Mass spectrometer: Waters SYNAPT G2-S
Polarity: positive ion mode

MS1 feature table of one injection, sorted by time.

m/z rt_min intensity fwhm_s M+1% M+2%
723.5073 19.08 7.7e2 236 - -
224.1647 19.08 5.7e2 45 - -
347.3146 19.08 5.3e2 57 - -
198.9907 19.08 4.9e2 300 - -
505.1058 19.08 4.8e2 98 - -
267.9972 19.08 4.1e2 24 - -
783.1422 19.08 3.5e2 45 - -
343.9923 19.14 8.6e2 97 - -
782.7165 19.14 7.3e2 82 - -
564.3567 19.14 7.0e2 80 - -
551.5040 19.14 5.4e2 93 - -
658.5109 19.14 4.6e2 49 - -
372.0644 19.14 4.5e2 92 - -
355.2173 19.14 3.7e2 44 - -
283.1746 19.20 1.1e3 143 - -
178.1228 19.20 8.5e2 49 - -
796.7341 19.20 7.3e2 154 - -
286.3099 19.20 6.7e2 216 - -
280.1899 19.20 6.0e2 284 - -
834.7401 19.20 5.0e2 142 - -
740.4590 19.20 4.9e2 28 - -
432.2801 19.20 4.7e2 65 - -
252.1975 19.20 3.9e2 42 - -
816.6428 19.20 3.5e2 52 - -
814.6253 19.20 3.3e2 49 - -
728.5965 19.20 3.1e2 28 - -
332.2128 19.20 2.8e2 49 - -
781.1445 19.28 1.1e3 50 50 -
283.0507 19.28 6.5e2 62 - -
151.0967 19.28 6.5e2 301 - -
845.7022 19.28 4.4e2 28 - -
369.4271 19.28 3.7e2 105 - -
760.5866 19.28 3.7e2 69 - -
634.4485 19.28 3.5e2 24 - -
577.1229 19.28 2.9e2 33 - -
495.2628 19.28 2.7e2 35 - -
810.7529 19.34 8.1e2 49 - -
631.1106 19.34 7.5e2 100 42 -
407.3356 19.34 6.8e2 77 - -
322.2113 19.34 6.4e2 223 - -
711.2033 19.34 5.6e2 40 - -
227.1864 19.34 4.8e2 32 - -
196.1687 19.34 4.4e2 49 - -
125.0824 19.34 3.7e2 49 - -
780.7067 19.34 3.4e2 37 - -
838.2402 19.42 5.4e2 85 - -
782.1414 19.42 5.1e2 57 - -
215.1258 19.42 5.0e2 117 - -
607.3885 19.42 4.2e2 32 - -
424.3606 19.42 3.0e2 45 - -
523.5976 19.42 2.9e2 40 - -
732.5431 19.42 2.8e2 37 - -
193.1431 19.48 6.4e2 60 - -
432.2779 19.48 5.5e2 207 - -
388.2522 19.48 5.3e2 130 - -
210.1708 19.48 4.9e2 33 - -
379.1933 19.48 4.2e2 52 - -
307.2015 19.48 4.1e2 57 - -
665.4495 19.48 3.8e2 20 - -
849.7748 19.56 1.2e3 25 - -
237.2325 19.56 8.9e2 249 - -
250.1897 19.56 6.1e2 73 - -
837.7589 19.56 5.8e2 90 - -
162.0917 19.56 4.5e2 252 - -
668.6129 19.56 4.3e2 28 - -
584.4745 19.56 4.2e2 85 - -
833.7334 19.56 3.3e2 50 - -
817.6664 19.56 2.7e2 20 - -
124.1128 19.56 2.6e2 35 - -
285.3338 19.62 1.2e3 394 - -
347.1816 19.62 5.7e2 110 - -
499.1511 19.62 5.6e2 85 - -
268.2991 19.62 4.6e2 35 - -
423.2389 19.62 4.5e2 57 - -
299.1607 19.62 4.1e2 70 - -
320.2943 19.62 3.9e2 73 - -
388.3923 19.68 8.6e2 102 - -
476.3048 19.68 5.3e2 97 - -
280.0963 19.68 5.2e2 142 - -
389.2533 19.68 3.3e2 68 - -
836.7796 19.68 3.0e2 28 - -
311.2675 19.68 2.5e2 32 - -
752.2348 19.76 1.6e3 118 - -
459.4730 19.76 1.3e3 212 - -
399.2493 19.76 8.2e2 175 - -
504.1029 19.76 5.7e2 90 - -
220.1699 19.76 5.5e2 45 - -
808.7293 19.76 4.9e2 97 - -
578.5185 19.76 3.8e2 45 - -
178.1445 19.76 3.1e2 28 - -
700.5579 19.76 2.6e2 24 - -
170.1182 19.81 4.7e2 33 - -
838.2255 19.81 4.3e2 48 - -
828.2588 19.81 4.1e2 73 - -
188.1286 19.81 3.9e2 53 - -
134.0703 19.81 3.0e2 41 - -
806.7185 19.81 2.9e2 25 - -
633.1115 19.81 2.7e2 32 - -
804.2355 19.89 1.4e3 40 46 -
289.1418 19.89 6.5e2 70 - -
312.3623 19.89 5.0e2 138 - -
207.1860 19.89 4.6e2 57 - -
502.3736 19.89 4.6e2 28 - -
212.1647 19.89 4.6e2 70 - -
496.4208 19.89 4.4e2 24 - -
831.6768 19.89 4.1e2 85 - -
335.1691 19.89 3.8e2 28 - -
137.0962 19.89 3.5e2 24 - -
504.1104 19.95 5.4e2 33 - -
292.1897 19.95 4.5e2 48 - -
731.1364 19.95 2.6e2 28 - -
343.2944 20.03 7.0e2 142 - -
728.2197 20.03 6.3e2 97 - -
315.1764 20.03 5.2e2 85 - -
794.7193 20.03 5.0e2 138 - -
476.2988 20.03 3.8e2 37 - -
268.3021 20.03 3.2e2 25 - -
577.1257 20.03 3.1e2 33 - -
717.3624 20.03 3.0e2 64 - -
239.1482 20.09 7.8e2 24 - -
413.2643 20.09 3.5e2 81 - -
267.9954 20.09 3.5e2 28 - -
376.3554 20.09 3.4e2 32 - -
469.3898 20.09 3.1e2 32 - -
227.2000 20.09 2.9e2 44 - -
727.2131 20.15 6.8e2 57 - -
129.1023 20.15 6.2e2 57 - -
702.5351 20.15 3.4e2 32 - -
427.3888 20.15 3.1e2 133 - -
359.2408 20.15 2.4e2 28 - -
486.4965 20.23 1.5e3 40 - -
847.7540 20.23 5.0e2 70 - -
570.5941 20.23 3.3e2 65 - -
235.1808 20.23 2.8e2 45 - -
237.1593 20.23 2.7e2 45 - -
693.1827 20.29 6.3e2 33 52 -
170.1288 20.29 5.0e2 165 - -
165.1389 20.29 4.1e2 109 - -
391.3416 20.29 4.0e2 24 - -
665.4598 20.29 3.5e2 41 - -
297.2160 20.29 3.1e2 45 - -
277.1913 20.29 2.7e2 28 - -
693.4481 20.29 2.2e2 20 - -
837.2402 20.37 9.2e2 12 - -
155.0875 20.37 6.6e2 88 - -
792.6945 20.37 4.7e2 28 - -
711.2139 20.37 2.3e2 44 - -
259.2816 20.42 6.4e2 100 - -
366.1599 20.42 5.2e2 60 - -
825.7670 20.42 4.4e2 40 - -
319.1153 20.42 3.8e2 41 - -
223.0632 20.42 3.8e2 97 - -
137.0967 20.42 2.8e2 57 - -
270.3150 20.42 2.7e2 48 - -
515.5419 20.50 9.4e2 37 - -
374.3409 20.50 5.1e2 289 - -
788.6110 20.50 4.6e2 195 - -
468.3910 20.50 4.1e2 45 - -
379.1916 20.50 3.8e2 28 - -
362.3692 20.56 5.5e2 93 - -
149.0821 20.56 4.0e2 85 - -
527.2466 20.56 3.6e2 52 - -
804.2418 20.62 1.3e3 125 - -
154.1230 20.62 3.4e2 73 - -
320.7157 20.62 3.3e2 154 - -
117.1140 20.70 4.8e2 65 - -
296.2939 20.70 4.4e2 73 - -
750.5575 20.70 4.3e2 20 - -
607.3887 20.70 3.5e2 37 - -
207.1846 20.70 2.9e2 48 - -
241.2740 20.70 2.8e2 40 - -
664.4596 20.76 8.3e2 35 - -
347.3137 20.76 6.1e2 61 - -
673.3368 20.76 4.7e2 125 - -
309.1888 20.76 3.8e2 61 - -
577.3648 20.84 5.6e2 73 - -
729.2221 20.84 4.2e2 122 - -
782.7194 20.84 3.8e2 45 - -
644.4902 20.84 2.6e2 40 - -
762.2261 20.90 1.3e3 32 - -
786.6031 20.90 5.2e2 28 - -
652.4039 20.90 3.8e2 28 - -
297.2153 20.90 3.6e2 24 - -
319.2825 20.90 3.5e2 25 - -
164.1075 20.90 3.1e2 40 - -
752.2270 20.98 1.1e3 57 - -
804.2533 20.98 6.9e2 32 - -
238.1781 20.98 3.4e2 20 - -
788.5996 20.98 3.2e2 61 - -
575.5026 21.03 5.8e2 60 - -
176.1280 21.03 3.6e2 32 - -
211.1826 21.03 3.5e2 33 - -
193.1452 21.09 6.5e2 167 - -
848.7547 21.09 6.1e2 45 - -
388.2522 21.09 4.2e2 24 - -
252.1688 21.09 4.0e2 45 - -
571.2689 21.09 2.5e2 73 - -
614.1818 21.17 7.9e2 32 - -
577.5150 21.17 6.2e2 102 - -
468.3852 21.17 4.9e2 25 - -
